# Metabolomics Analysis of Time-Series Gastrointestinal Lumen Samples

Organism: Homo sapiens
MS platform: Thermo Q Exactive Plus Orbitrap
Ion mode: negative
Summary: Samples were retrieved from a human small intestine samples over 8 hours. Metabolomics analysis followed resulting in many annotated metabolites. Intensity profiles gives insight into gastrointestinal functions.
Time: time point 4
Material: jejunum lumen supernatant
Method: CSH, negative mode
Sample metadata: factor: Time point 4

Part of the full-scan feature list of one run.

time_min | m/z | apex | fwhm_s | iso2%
0.04 | 212.9255 | 2.0e5 | 3 | -
0.04 | 315.9251 | 9.6e4 | 3 | -
0.04 | 137.0256 | 2.5e5 | 5 | -
0.05 | 125.8981 | 1.4e5 | 6 | -
0.06 | 212.0987 | 1.0e5 | 3 | -
0.11 | 212.9253 | 2.4e5 | 3 | -
0.11 | 211.2263 | 1.9e5 | 3 | -
0.11 | 213.0901 | 1.2e5 | 2 | -
0.11 | 123.9701 | 1.2e5 | 3 | -
0.12 | 137.0256 | 2.4e5 | 2 | -
0.12 | 238.9102 | 1.4e5 | 9 | -
0.12 | 118.9677 | 1.1e5 | 2 | -
0.12 | 227.2002 | 8.5e4 | 2 | -
0.12 | 211.0657 | 7.9e4 | 4 | -
0.14 | 213.1321 | 1.2e5 | 3 | -
0.14 | 311.1672 | 1.2e5 | 6 | -
0.16 | 256.2347 | 8.6e4 | 2 | -
0.17 | 325.1826 | 1.2e5 | 5 | -
0.17 | 214.0645 | 1.3e5 | 3 | -
0.19 | 118.0280 | 9.7e4 | 3 | -
0.20 | 212.0990 | 1.7e5 | 2 | -
0.20 | 286.9724 | 8.6e4 | 3 | -
0.20 | 358.9441 | 9.1e4 | 6 | -
0.21 | 116.9326 | 3.9e5 | 32 | -
0.21 | 278.9259 | 8.9e4 | 7 | -
0.22 | 246.9797 | 1.2e5 | 13 | -
0.24 | 358.1493 | 1.3e5 | 4 | -
0.24 | 139.0052 | 2.7e5 | 4 | -
0.24 | 116.0236 | 1.4e5 | 2 | -
0.24 | 209.9329 | 1.3e5 | 16 | -
0.24 | 213.0219 | 9.6e4 | 5 | -
0.27 | 220.9548 | 1.1e5 | 13 | -
0.27 | 556.8537 | 8.5e4 | 2 | -
0.28 | 137.0257 | 1.8e5 | 3 | -
0.28 | 220.0186 | 1.5e5 | 2 | -
0.29 | 474.8516 | 9.9e4 | 2 | -
0.29 | 440.9464 | 9.1e4 | 4 | -
0.29 | 434.9302 | 8.8e4 | 6 | -
0.29 | 414.8854 | 1.3e5 | 8 | -
0.29 | 281.2472 | 1.0e5 | 2 | -
0.30 | 203.9438 | 1.1e5 | 3 | -
0.31 | 147.9447 | 1.4e5 | 6 | -
0.31 | 336.8969 | 9.6e4 | 3 | -
0.32 | 116.9706 | 2.5e5 | 18 | -
0.32 | 127.8955 | 1.2e5 | 4 | -
0.32 | 174.9602 | 6.6e4 | 4 | -
0.33 | 144.9727 | 2.3e5 | 4 | -
0.33 | 137.0256 | 2.2e5 | 4 | -
0.33 | 260.9154 | 1.0e5 | 3 | -
0.33 | 136.9349 | 8.3e4 | 2 | -
0.34 | 237.8696 | 1.2e5 | 2 | -
0.34 | 142.0393 | 1.0e5 | 5 | -
0.36 | 158.8691 | 1.7e5 | 4 | -
0.36 | 128.0335 | 4.0e5 | 1 | -
0.36 | 236.9147 | 3.7e5 | 2 | -
0.36 | 330.0449 | 3.4e5 | 1 | -
0.36 | 125.8983 | 2.5e5 | 5 | -
0.36 | 238.9100 | 2.1e5 | 2 | -
0.36 | 160.8666 | 1.2e5 | 5 | -
0.36 | 290.9020 | 1.2e5 | 2 | -
0.37 | 162.8372 | 5.0e5 | 2 | -
0.37 | 189.0024 | 4.0e5 | 2 | -
0.37 | 132.8660 | 3.4e5 | 2 | -
0.37 | 317.0318 | 3.2e5 | 2 | -
0.37 | 169.8322 | 2.8e5 | 2 | -
0.37 | 125.8981 | 2.3e5 | 11 | -
0.37 | 167.8350 | 2.2e5 | 3 | -
0.37 | 161.0074 | 1.7e5 | 2 | -
0.38 | 577.0630 | 4.8e5 | 2 | -
0.38 | 258.9904 | 3.4e5 | 2 | -
0.38 | 187.0958 | 3.2e5 | 3 | -
0.38 | 135.0340 | 1.9e5 | 8 | -
0.38 | 134.8634 | 1.8e5 | 4 | -
0.38 | 129.0539 | 1.2e5 | 3 | -
0.39 | 380.9899 | 5.1e5 | 2 | -
0.39 | 413.1616 | 4.4e5 | 2 | -
0.39 | 423.0007 | 2.5e5 | 2 | -
0.39 | 135.0274 | 1.2e5 | 1 | -
0.39 | 229.0686 | 5.3e5 | 2 | -
0.39 | 187.0403 | 5.3e5 | 3 | -
0.39 | 401.1280 | 4.7e5 | 2 | -
0.39 | 273.0369 | 4.2e5 | 2 | -
0.39 | 206.0500 | 4.0e5 | 1 | -
0.39 | 208.0657 | 3.7e5 | 3 | -
0.39 | 186.1119 | 3.3e5 | 3 | -
0.39 | 551.3021 | 3.1e5 | 3 | -
0.39 | 303.0346 | 2.4e5 | 3 | -
0.39 | 285.0242 | 2.2e5 | 2 | -
0.39 | 304.2110 | 1.5e5 | 3 | -
0.40 | 623.1591 | 5.3e5 | 2 | -
0.40 | 163.0593 | 5.3e5 | 2 | -
0.40 | 119.0332 | 5.0e5 | 2 | -
0.40 | 279.0375 | 4.7e5 | 2 | -
0.40 | 282.0318 | 4.7e5 | 2 | -
0.40 | 180.0647 | 4.4e5 | 2 | -
0.40 | 149.0437 | 4.1e5 | 2 | -
0.40 | 131.0331 | 3.3e5 | 2 | -
0.40 | 244.0658 | 3.1e5 | 3 | -
0.40 | 271.1022 | 2.7e5 | 2 | -
0.40 | 239.0758 | 2.2e5 | 2 | -
